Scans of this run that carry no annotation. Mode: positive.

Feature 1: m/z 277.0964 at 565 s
mz	height
97.0643	53
120.0782	999
121.0801	121
131.0829	59
166.0842	66
186.0888	106
200.9681	74
205.1331	61
231.1125	139
275.2700	63

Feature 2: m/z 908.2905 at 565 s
mz	height
214.9681	581
216.9674	462
228.1333	527
246.1426	563
300.9862	351
302.9836	312
342.1730	361
343.1607	544
456.2467	317
473.2682	999

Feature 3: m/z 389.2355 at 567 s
mz	height
97.0632	98
132.0395	129
136.0607	999
137.0639	82
233.1289	79
234.1243	108
240.1026	80
250.1519	455
251.1598	228
387.1823	131

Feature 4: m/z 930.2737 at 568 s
mz	height
450.1985	102
495.2590	70
646.3152	72
684.3329	137
685.3310	91
712.3264	75
713.3302	303
714.3386	125
817.2195	91
928.3117	999

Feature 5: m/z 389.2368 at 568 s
mz	height
136.0590	877
188.0931	292
210.0831	298
233.1358	338
250.1504	696
251.1541	999
280.0958	830
285.0621	342
386.1752	404
387.1690	386

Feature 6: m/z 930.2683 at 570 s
mz	height
450.1942	113
473.2535	88
477.2045	99
495.2569	96
645.3038	111
646.3142	114
685.3366	81
713.3266	163
714.3362	171
928.3085	999

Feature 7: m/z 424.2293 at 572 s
mz	height
136.0741	249
163.0852	405
176.1086	280
178.1210	462
219.1477	979
220.1482	230
224.1255	803
265.1526	895
293.1498	277
378.2368	999

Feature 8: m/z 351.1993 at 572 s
mz	height
119.0290	365
168.1028	438
178.0758	352
179.0311	365
203.0845	527
218.0072	368
223.0971	393
237.1053	387
265.1440	431
349.1942	999

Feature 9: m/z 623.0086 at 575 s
mz	height
331.9513	127
393.9687	175
413.9755	167
415.9712	149
455.9843	197
475.9921	195
477.9870	352
540.0060	999
541.0062	134
558.0148	335

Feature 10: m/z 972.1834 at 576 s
mz	height
214.1182	313
246.1428	437
292.8801	342
294.8768	442
328.1616	342
329.1443	238
380.8913	211
442.2326	277
459.2552	999
460.2601	196

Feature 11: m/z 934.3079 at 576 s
mz	height
214.9688	999
216.9669	924
228.1323	390
246.1423	315
342.1777	276
343.1583	393
360.1852	206
456.2443	178
473.2701	742
474.2694	172

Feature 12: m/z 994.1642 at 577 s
mz	height
371.1592	203
631.2992	428
670.3284	317
699.3204	999
700.3242	283
867.2677	316
868.2614	315
881.1147	305
889.0989	208
992.1924	809

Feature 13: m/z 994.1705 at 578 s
mz	height
442.2205	334
459.2495	480
460.2521	358
557.2253	348
632.3125	283
670.3183	314
671.3144	269
699.3275	636
867.2804	283
992.2073	999

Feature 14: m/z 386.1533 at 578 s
mz	height
98.0942	43
131.0484	32
136.0546	46
173.1247	42
233.1249	93
234.1302	88
241.0907	31
250.1528	999
251.1551	165
356.1645	33

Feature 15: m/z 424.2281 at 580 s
mz	height
134.0575	294
139.0499	334
163.0847	150
178.1202	221
196.1277	164
219.1466	789
224.1261	999
265.1496	230
378.2369	426
421.2624	236

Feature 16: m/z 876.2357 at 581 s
mz	height
214.1153	999
229.0905	632
246.1406	777
328.1566	611
343.1545	568
360.1854	517
442.2313	605
459.2530	689
487.0823	631
489.0825	707

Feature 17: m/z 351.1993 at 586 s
mz	height
109.0985	648
110.1109	457
141.1251	457
173.1122	531
205.0136	437
211.0658	453
247.0789	445
304.1046	465
306.1368	535
349.1898	999

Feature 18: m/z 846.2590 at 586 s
mz	height
208.9597	305
214.1174	290
246.1435	356
328.1598	315
343.1587	274
442.2298	482
459.2538	999
827.2524	329
828.2723	249
829.2576	519

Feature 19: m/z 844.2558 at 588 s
mz	height
208.9584	351
210.9560	352
246.1455	332
328.1581	386
343.1633	292
360.1885	352
442.2281	566
459.2532	999
827.2668	255
829.2628	261

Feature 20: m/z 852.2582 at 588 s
mz	height
229.0916	529
246.1428	398
343.1597	587
360.1855	512
442.2276	658
456.2406	581
459.2509	999
460.2527	565
473.2724	955
852.2553	901

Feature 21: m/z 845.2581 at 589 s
mz	height
214.1157	310
302.9993	211
304.9981	296
328.1601	237
343.1658	279
442.2287	529
459.2560	999
460.2619	315
827.2620	279
829.2601	333

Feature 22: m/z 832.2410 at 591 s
mz	height
131.0471	331
208.9580	885
210.9565	999
214.1176	221
232.1281	224
302.9994	204
304.9972	244
328.1636	235
329.1446	263
445.2416	349

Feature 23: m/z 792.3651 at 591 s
mz	height
107.0469	207
131.0463	367
133.0633	126
157.0632	522
158.0666	171
246.1402	160
251.1055	999
252.1093	171
405.2208	112
459.2549	173

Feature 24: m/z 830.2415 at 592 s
mz	height
131.0470	181
184.9562	97
208.9567	999
210.9553	679
246.1430	109
303.0013	125
304.9968	123
328.1596	111
428.2133	98
445.2398	232

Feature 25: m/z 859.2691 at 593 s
mz	height
229.0921	207
246.1427	333
316.9779	201
318.9743	289
343.1642	226
360.1876	177
442.2301	244
459.2535	999
473.2683	435
844.2952	259

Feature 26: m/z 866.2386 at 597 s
mz	height
210.9566	171
459.1087	141
639.1357	141
736.1616	271
737.1652	177
738.1580	194
753.1860	999
754.1907	363
755.1864	883
756.1868	239

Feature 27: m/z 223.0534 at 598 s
mz	height
151.0228	48
169.0390	43
190.9980	594
192.0015	95
192.9929	60
207.0291	999
208.0307	144
209.0103	688
210.0110	126
211.0034	79

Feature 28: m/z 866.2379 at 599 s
mz	height
210.9578	441
246.1444	170
459.1078	252
736.1602	216
738.1572	233
753.1855	999
754.1863	461
755.1854	807
756.1889	243
846.2888	201

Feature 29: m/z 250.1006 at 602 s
mz	height
134.0448	314
135.0861	113
149.1137	110
152.0531	85
165.0225	164
182.0470	999
183.0491	89
194.0463	109
205.1698	171
233.1627	242

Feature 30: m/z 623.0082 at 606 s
mz	height
331.9493	129
393.9676	203
413.9757	142
415.9727	157
455.9842	240
475.9923	206
477.9878	346
540.0045	999
541.0083	136
558.0152	385

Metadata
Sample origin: Pseudoalteromonas sp. with Staphylococcus aureus
MS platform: maXis
Study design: Six Pseudoalteromonas strains from octocorals were genome-sequenced and mined for biosynthetic gene clusters. Crude extracts from monocultures and from antimicrobial interactions with pathogens (S. aureus, E. coli, C. albicans, A. fumigatus) were analysed by LC-MS/MS molecular networking.
Extract: ethyl acetate
Strain: CO342X
Treatment: co-culture with Staphylococcus aureus
Medium: M1 agar
Data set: Pseudoalteromonas sp. genome mining.
